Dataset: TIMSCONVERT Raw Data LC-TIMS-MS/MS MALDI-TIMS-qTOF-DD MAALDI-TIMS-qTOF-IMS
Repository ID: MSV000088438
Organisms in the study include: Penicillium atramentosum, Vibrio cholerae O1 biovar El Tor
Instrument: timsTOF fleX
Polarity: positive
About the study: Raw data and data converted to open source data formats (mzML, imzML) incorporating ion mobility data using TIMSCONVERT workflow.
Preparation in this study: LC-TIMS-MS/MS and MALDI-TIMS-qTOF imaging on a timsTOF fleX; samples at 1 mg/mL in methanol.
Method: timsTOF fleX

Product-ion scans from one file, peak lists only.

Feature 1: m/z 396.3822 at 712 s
95.0868(12) 95.0884(10) 95.0899(17) 109.1012(17) 123.1175(14) 156.1053(10) 158.1536(5) 158.1556(28) 158.1575(30) 159.1608(20) 184.9859(12) 295.2636(4) 337.2743(10) 338.3402(8) 379.3617(16) 396.3815(92) 396.3846(43) 396.3878(100)

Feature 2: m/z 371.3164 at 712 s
101.0597(62) 102.0646(4) 111.0460(100) 111.9537(1) 129.0526(19) 129.0562(58) 130.0563(10) 147.0670(15) 147.0708(9) 186.1893(6) 241.1800(6) 259.1963(6) 283.2585(10)

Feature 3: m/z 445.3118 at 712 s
351.2032(10) 428.2713(2) 443.7863(2) 445.3089(57) 445.3123(34) 445.3156(100)

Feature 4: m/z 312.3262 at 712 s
100.0771(2) 102.0918(1) 102.0934(1) 116.1082(1) 312.3278(51) 312.3306(100)

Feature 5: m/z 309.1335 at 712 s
108.0473(9) 109.0665(12) 111.0576(17) 126.9679(16) 162.0908(7) 198.0108(14) 231.1774(10) 249.1521(16) 249.1895(17) 263.1701(13) 267.0889(10) 293.2495(5) 309.1299(100) 309.1327(86) 309.1355(42)

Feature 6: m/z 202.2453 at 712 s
116.1456(43) 117.1424(10) 117.1492(30) 202.2449(100)

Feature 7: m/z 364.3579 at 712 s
117.0740(40) 281.2514(26) 364.3575(38) 364.3606(100)

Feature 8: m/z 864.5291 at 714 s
105.0687(31) 105.0703(100) 105.0719(47) 105.0752(13) 106.0754(26) 133.0870(23) 133.0888(26) 133.0906(15) 133.0924(13) 133.1034(11) 177.1126(12) 178.1193(10) 200.2430(11) 455.3254(11) 510.1151(10) 864.5252(20) 864.5298(12) 864.5345(17)

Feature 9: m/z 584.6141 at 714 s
583.2847(3) 584.5831(6) 584.6136(55) 584.6175(100) 584.6289(16) 584.9461(4)

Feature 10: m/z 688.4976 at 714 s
95.0884(72) 97.1022(54) 125.0980(67) 157.0882(68) 227.1251(72) 227.1275(53) 227.1394(49) 387.2012(44) 415.2385(63) 483.3678(100) 483.3748(51) 484.3759(45) 497.3825(55) 497.3860(63) 511.4044(70) 653.4636(47) 671.4651(45) 671.4774(45)

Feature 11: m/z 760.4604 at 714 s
101.0597(11) 105.0703(46) 105.0719(100) 105.0735(38) 106.0721(9) 131.0873(11) 131.0910(13) 133.0888(23) 133.0906(15) 134.0915(10) 147.0823(22) 171.1054(11) 252.1543(19) 512.1015(9) 556.8526(14) 760.4590(35) 760.4634(23) 760.4677(17)

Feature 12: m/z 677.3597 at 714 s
133.0870(31) 133.0888(32) 147.1034(29) 173.1164(31) 209.1299(22) 339.7223(34) 341.2152(22) 351.8817(25) 355.8950(24) 360.8939(22) 413.2284(21) 423.7572(25) 455.0725(24) 673.6536(27) 675.6402(23) 677.3582(28) 677.3624(100) 677.3665(58)

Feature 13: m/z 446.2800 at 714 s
103.0569(5) 119.0882(100) 120.0923(19) 195.1372(5) 296.1440(7) 317.6650(4) 328.2030(9) 329.2144(5) 392.3615(1) 404.2637(6) 405.2461(19) 405.2588(6) 406.2520(10) 406.2742(13) 429.3479(5) 430.2554(11) 431.2623(15) 446.2798(50)

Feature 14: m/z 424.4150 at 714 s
95.0868(5) 95.0884(24) 96.0911(10) 96.0926(9) 109.0995(2) 109.1028(15) 123.1175(13) 186.1871(18) 186.1893(18) 187.1911(9) 188.1892(6) 342.2055(5) 381.3156(7) 385.1795(13) 424.4113(32) 424.4146(35) 424.4178(100) 424.4211(45)

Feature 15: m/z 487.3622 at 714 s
131.0711(15) 149.0976(16) 321.2435(16) 321.2492(14) 328.2059(13) 370.2055(13) 380.1932(13) 430.2030(13) 469.3719(22) 471.2980(15) 471.3254(16) 471.3357(40) 471.3391(19) 472.3346(21) 487.3575(45) 487.3610(44) 487.3645(100) 487.3680(81)

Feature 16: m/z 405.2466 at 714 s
103.0328(5) 103.0552(11) 104.0587(5) 119.0848(12) 119.0865(26) 196.1141(19) 196.1163(9) 390.2171(6) 390.2233(19) 390.2264(30) 390.2296(6) 390.2327(7) 390.2389(6) 391.2260(10) 391.2291(11) 391.2354(5) 405.2461(92) 405.2492(100)

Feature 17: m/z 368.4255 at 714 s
324.3211(1) 368.4229(31) 368.4259(100) 368.4290(81)

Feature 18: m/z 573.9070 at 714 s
144.0755(21) 177.1168(22) 177.1252(24) 320.1766(21) 358.7746(25) 439.2472(19) 563.4200(22) 565.3948(58) 565.3986(68) 565.4023(44) 565.8947(63) 565.8984(63) 565.9022(27) 566.9026(24) 573.9036(36) 573.9073(78) 573.9111(81) 573.9149(100)

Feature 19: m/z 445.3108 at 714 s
96.0926(19) 145.1035(13) 203.0569(10) 245.1424(12) 389.1907(23) 445.3123(66) 445.3156(100)

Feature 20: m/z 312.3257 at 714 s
97.1022(1) 100.0740(1) 100.0756(2) 100.0771(2) 101.0803(1) 101.0835(1) 102.0918(1) 115.1023(1) 116.1065(1) 116.1082(1) 116.1099(2) 130.1248(1) 312.3278(100)

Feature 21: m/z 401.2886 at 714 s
111.0843(6) 299.1566(2) 300.1660(5) 300.1742(5) 343.2206(3) 345.2025(5) 383.0611(5) 388.1035(3) 401.2857(13) 401.2889(100) 401.2920(47)

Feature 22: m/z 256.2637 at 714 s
96.0818(6) 99.0821(6) 102.0934(6) 256.2636(100)

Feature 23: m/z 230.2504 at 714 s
212.2402(5) 212.2425(7) 212.2471(8) 230.2485(13) 230.2509(100) 230.2533(34)

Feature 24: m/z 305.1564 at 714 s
100.0787(22) 140.9046(38) 302.1680(16) 305.1558(38) 305.1585(100)

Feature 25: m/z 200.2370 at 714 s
116.1439(4) 116.1456(4) 116.1473(1) 117.1458(1) 200.2385(31) 200.2407(100)

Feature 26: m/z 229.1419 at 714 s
95.0267(5) 98.0685(5) 126.1004(5) 164.0847(5) 229.1420(100) 229.1444(21)

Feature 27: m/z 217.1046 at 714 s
133.9287(2) 133.9360(5) 134.9309(7) 217.1046(46) 217.1069(100)

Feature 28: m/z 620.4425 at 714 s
134.0915(24) 177.1168(24) 233.1180(14) 233.1952(28) 256.0891(22) 297.1729(31) 323.1469(20) 363.2092(28) 562.3815(20) 583.4069(35) 603.4160(22) 603.4198(17) 604.4218(26) 618.4221(21) 620.4357(76) 620.4397(100) 620.4436(38) 620.4515(95)

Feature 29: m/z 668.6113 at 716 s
95.0868(35) 129.0598(11) 207.1419(26) 271.3229(20) 283.2691(24) 311.3037(12) 312.3250(17) 666.6459(7) 668.6099(100) 668.6181(59)

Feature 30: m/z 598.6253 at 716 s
508.5780(33) 596.6264(100)

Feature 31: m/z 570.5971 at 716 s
283.2691(11) 570.5921(52) 570.5959(100) 570.5997(54) 570.6034(89)

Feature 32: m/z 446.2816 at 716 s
109.0665(14) 119.0865(34) 119.0882(100) 119.0900(36) 234.1373(12) 248.1478(11) 329.2087(12) 387.1452(11) 405.2461(17) 405.2492(22) 406.2551(16) 430.2521(23) 430.2587(14) 431.2623(26) 444.0493(15) 446.2798(25) 446.2832(41) 446.2865(18)

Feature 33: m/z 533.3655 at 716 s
106.0738(9) 178.1340(12) 207.1055(8) 209.1139(11) 315.1801(13) 315.1969(12) 368.2015(7) 431.2098(8) 436.1989(8) 491.3006(8) 533.3592(19) 533.3629(86) 533.3665(49) 533.3702(100)

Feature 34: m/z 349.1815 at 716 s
98.9610(8) 116.9526(5) 140.9758(6) 201.0062(6) 206.0493(5) 269.9763(5) 273.9845(1) 304.8329(4) 307.0773(4) 349.1805(39) 349.1835(49) 349.1864(100)

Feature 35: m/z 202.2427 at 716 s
116.1456(56) 116.1559(8) 117.1492(74) 118.1519(22) 202.2449(100)

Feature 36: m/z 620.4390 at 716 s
107.0853(15) 113.1339(12) 122.0711(18) 133.0888(17) 133.0906(12) 187.1133(19) 251.1340(14) 312.2021(12) 393.3042(10) 401.1559(13) 421.2917(12) 535.1343(11) 603.4160(20) 618.4731(17) 620.4318(15) 620.4357(15) 620.4397(100) 620.4436(75)

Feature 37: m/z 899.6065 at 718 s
97.1006(10) 110.1071(7) 145.0863(7) 157.0921(4) 182.0850(6) 201.1429(7) 206.8758(8) 398.3376(7) 614.2126(5) 698.2620(4) 734.5027(4) 762.5827(2) 817.5599(1) 863.5405(3) 899.5966(25) 899.6013(21) 899.6060(50) 899.6108(100)

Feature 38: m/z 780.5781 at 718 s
97.0648(30) 133.0888(18) 155.1118(18) 183.1057(15) 199.1354(100) 243.1597(16) 283.2558(22) 283.2665(27) 323.1809(31) 323.1838(16) 326.2820(15) 353.3120(19) 612.4163(26) 738.4525(18) 780.5707(24) 780.5751(22) 780.5796(43) 780.5884(30)

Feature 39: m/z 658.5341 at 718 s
161.1366(2) 199.1844(3) 200.1848(1) 200.2385(97) 200.2407(100) 200.2430(22) 201.2393(3) 201.2415(7) 201.2438(8) 201.2460(2) 269.2627(1)

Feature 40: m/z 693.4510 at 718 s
96.9232(19) 171.0992(17) 171.1013(19) 173.1206(16) 183.0629(22) 184.0864(24) 196.1318(25) 398.2304(15) 508.3036(19) 611.4703(25) 682.5007(28) 687.4928(18) 691.4098(16) 691.4721(15) 693.4473(70) 693.4515(54) 693.4556(21) 693.4598(100)

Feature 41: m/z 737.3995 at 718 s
97.1022(61) 139.0778(100) 321.3172(10) 619.7550(62) 671.3054(54) 703.3616(30) 720.8109(12) 734.5327(60) 737.4008(44) 737.4050(32)

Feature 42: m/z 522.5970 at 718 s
200.2407(1) 522.5896(13) 522.5969(18) 522.6005(100) 522.6041(23)

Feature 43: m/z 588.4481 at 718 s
128.1458(2) 129.1047(4) 130.1608(100) 131.1633(4) 200.2407(2) 200.2452(1)

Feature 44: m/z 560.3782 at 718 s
101.0692(12) 101.0708(4) 101.0724(8) 101.0788(5) 102.0902(18) 102.0918(71) 102.0934(100) 102.0949(39) 102.1253(5) 102.1285(14) 102.1301(9) 102.1317(8) 103.0954(6) 103.1355(4) 227.1322(4) 438.4030(3) 455.3625(4) 560.3859(4)

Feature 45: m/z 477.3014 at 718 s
119.0865(23) 119.0917(7) 120.0923(5) 133.1015(4) 147.1225(3) 195.0864(4) 236.0612(3) 347.1784(8) 403.2222(4) 403.2444(19) 406.2169(4) 421.2431(100) 422.2524(41) 423.2531(13) 459.2961(11) 459.3063(58) 460.3059(21) 477.3035(4)

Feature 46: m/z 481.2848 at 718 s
119.0865(12) 119.0900(6) 190.0298(2) 337.3526(2) 357.2258(2) 381.3064(6) 423.2466(5) 423.2596(2) 424.2518(7) 424.2616(4) 425.3918(1) 463.3895(3) 479.3633(1) 479.4290(3) 479.4429(3) 481.2820(45) 481.2855(100) 481.2889(41)

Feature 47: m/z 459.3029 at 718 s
95.0483(9) 147.1187(9) 147.1245(8) 148.1209(4) 159.0372(4) 235.0522(10) 291.1102(4) 292.1167(4) 347.1784(95) 348.1714(6) 348.1831(18) 349.1835(6) 365.1906(4) 403.2412(100) 404.2415(17) 404.2478(8) 459.2961(10) 459.3063(30)

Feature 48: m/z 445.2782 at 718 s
119.0900(50) 119.0917(34) 120.0923(41) 292.1978(28) 323.2292(39) 327.2590(27) 328.2145(37) 365.1392(40) 385.1765(35) 386.1819(38) 387.1421(51) 406.2520(42) 409.3665(25) 430.2652(33) 445.2722(46) 445.2756(100) 445.2789(69) 445.2822(38)

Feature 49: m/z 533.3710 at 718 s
116.0571(9) 177.1315(9) 207.1032(8) 207.1077(19) 208.1096(10) 359.1968(6) 367.1894(8) 367.2046(8) 384.8477(3) 413.2220(7) 416.2567(7) 469.1255(7) 488.0869(7) 489.2711(1) 515.3537(5) 533.3665(56) 533.3702(100) 533.3738(19)

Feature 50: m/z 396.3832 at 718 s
97.0679(6) 97.1022(4) 100.0771(14) 101.0597(4) 109.1028(5) 115.0870(6) 123.1192(5) 125.1351(5) 129.0562(6) 146.0836(5) 158.1536(10) 158.1595(9) 172.1758(6) 253.2345(5) 357.1422(5) 396.3783(17) 396.3846(46) 396.3878(100)

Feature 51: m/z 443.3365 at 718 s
121.0675(19) 147.0842(24) 177.1105(18) 183.1036(19) 299.1675(48) 315.1857(38) 316.1880(22) 399.2433(18) 399.2465(26) 399.2560(64) 403.2159(18) 421.1134(17) 427.3006(18) 427.3104(18) 443.3303(37) 443.3336(94) 443.3369(43) 443.3403(100)

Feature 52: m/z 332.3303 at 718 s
120.0888(5) 240.2753(7) 241.2708(9) 332.3327(100)

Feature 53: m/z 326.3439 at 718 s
99.0821(12) 102.0918(10) 111.0460(13) 114.0924(7) 116.1031(15) 282.2780(8) 283.3223(5) 284.2967(5) 308.2914(13) 310.3174(4) 310.3230(12) 311.2953(13) 311.3288(7) 326.3420(95) 326.3448(100) 326.3477(49)

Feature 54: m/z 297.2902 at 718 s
97.1022(27) 125.1369(14) 139.1543(25) 177.1694(28) 186.2216(28) 210.1870(28) 256.2662(39) 256.2687(27) 281.1216(15) 297.2900(100) 297.2927(41)

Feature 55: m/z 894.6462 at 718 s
133.0851(43) 177.1126(40) 199.1309(45) 199.1354(30) 199.1376(100) 200.1356(44) 599.3121(5) 894.6456(42) 894.6551(47)

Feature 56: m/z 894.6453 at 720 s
97.1053(15) 109.1012(17) 117.0911(16) 121.1023(13) 133.0888(18) 199.1354(100) 199.1443(19) 227.1561(15) 309.2689(18) 309.2994(12) 511.3580(10) 860.5571(5)

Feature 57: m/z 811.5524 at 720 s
102.0646(2) 106.0738(2) 173.1247(1) 199.1309(2) 215.1300(2) 299.2140(2) 555.3210(2) 716.5490(2) 716.5533(1) 780.5354(2) 793.5248(1) 809.5053(2) 809.5458(2) 809.6088(1) 811.5479(21) 811.5524(47) 811.5569(100) 811.5613(59)

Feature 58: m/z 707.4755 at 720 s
99.0821(6) 171.1034(16) 197.0713(33) 395.3596(15) 451.2376(21) 521.3477(15) 521.3910(19) 628.5074(18) 628.5114(19) 691.4513(20) 691.4929(14) 705.5090(14) 705.5132(13) 705.5174(6) 705.5300(6) 707.4706(37) 707.4747(100) 707.4789(13)

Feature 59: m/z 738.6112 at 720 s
101.0597(100) 145.1244(86) 145.1263(61) 173.1185(29) 289.2393(60) 289.2420(37) 289.2447(27) 318.0425(28) 361.2993(41) 433.3487(34) 649.5228(32) 721.5747(36) 721.5790(40) 721.5875(52) 738.6071(32) 738.6113(95) 738.6157(97) 738.6199(27)

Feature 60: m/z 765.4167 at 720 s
105.0687(21) 124.0820(25) 133.0851(25) 151.0859(32) 175.1370(24) 577.4639(22) 654.4011(36) 756.9898(35) 757.7117(27) 760.4590(36) 760.4634(21) 760.4677(39) 763.4994(56) 763.5387(31) 765.4088(54) 765.4131(63) 765.4219(81) 765.4263(100)

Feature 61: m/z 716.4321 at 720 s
102.0678(17) 105.0671(16) 105.0703(50) 105.0719(33) 105.0735(25) 117.0928(15) 121.0658(15) 129.0705(16) 131.1073(17) 133.0851(17) 133.0870(35) 133.0888(55) 186.1246(15) 231.1437(15) 411.5051(21) 716.4306(15) 716.4348(33) 716.4391(100)

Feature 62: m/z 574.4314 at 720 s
95.0868(82) 102.0934(91) 146.0244(58) 157.0882(56) 187.1241(70) 213.1136(100) 301.1689(63) 383.3178(70) 383.3210(66) 383.3240(58) 411.3481(56) 413.2701(54) 469.3548(53) 469.3582(58) 493.3940(62) 539.3870(53) 539.4053(66) 539.4200(61)

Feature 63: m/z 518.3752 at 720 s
101.0724(5) 111.0476(5) 129.1029(6) 130.1608(21) 147.1206(5) 211.1779(5) 235.0571(5) 347.1813(11) 348.1772(5) 403.2444(37) 404.2383(5) 404.2542(8) 459.2995(44) 459.3063(100) 460.3025(25) 460.3127(9) 460.3195(9) 478.3225(5)

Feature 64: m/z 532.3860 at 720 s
107.0803(36) 121.0658(41) 279.1564(36) 304.3227(29) 403.2317(32) 416.2857(38) 479.1800(30) 515.0452(29) 515.3537(38) 515.3609(50) 515.3645(37) 516.3587(44) 516.3694(44) 516.3730(43) 528.3747(30) 530.4181(37) 532.3816(100) 532.3853(55)

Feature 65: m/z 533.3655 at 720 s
121.0658(33) 367.1924(41) 476.1786(30) 483.1281(14) 529.3741(16) 531.3247(25) 533.3592(22) 533.3629(100) 533.3665(88) 533.3702(46)

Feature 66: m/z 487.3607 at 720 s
95.0884(9) 116.0792(10) 159.1209(10) 269.1979(9) 357.1571(10) 359.2088(11) 427.1471(22) 429.3021(12) 440.2082(9) 471.3220(10) 471.3323(9) 471.3357(11) 471.3391(14) 472.3346(13) 472.3415(9) 487.3575(52) 487.3610(47) 487.3645(100)

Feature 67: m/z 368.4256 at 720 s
198.1887(2) 324.3268(2) 324.3325(5) 368.4229(46) 368.4259(100) 368.4290(35)

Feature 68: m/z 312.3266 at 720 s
100.0771(1) 102.0902(1) 115.8852(1) 312.3250(14) 312.3278(100) 312.3306(36)

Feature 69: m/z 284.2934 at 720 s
95.0884(97) 128.1387(100)

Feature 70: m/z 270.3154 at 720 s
186.2195(1) 186.2238(1) 270.3165(29) 270.3191(100)

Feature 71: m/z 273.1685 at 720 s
255.1417(6) 273.1664(17) 273.1690(100) 273.1716(56)

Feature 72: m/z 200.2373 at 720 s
116.1439(7) 116.1456(3) 200.2385(100) 200.2407(78)

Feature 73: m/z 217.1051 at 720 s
98.0153(6) 118.0695(8) 133.9324(5) 156.9812(6) 217.1046(44) 217.1069(100)

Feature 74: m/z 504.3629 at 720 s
111.0443(33) 229.1468(29) 254.2565(39) 341.2502(30) 371.1730(29) 387.1888(28) 403.2412(47) 433.2500(53) 459.3029(38) 459.3063(55) 459.3097(50) 460.3093(31) 465.1737(35) 469.3856(28) 504.3567(44) 504.3602(62) 504.3637(100) 504.3673(31)
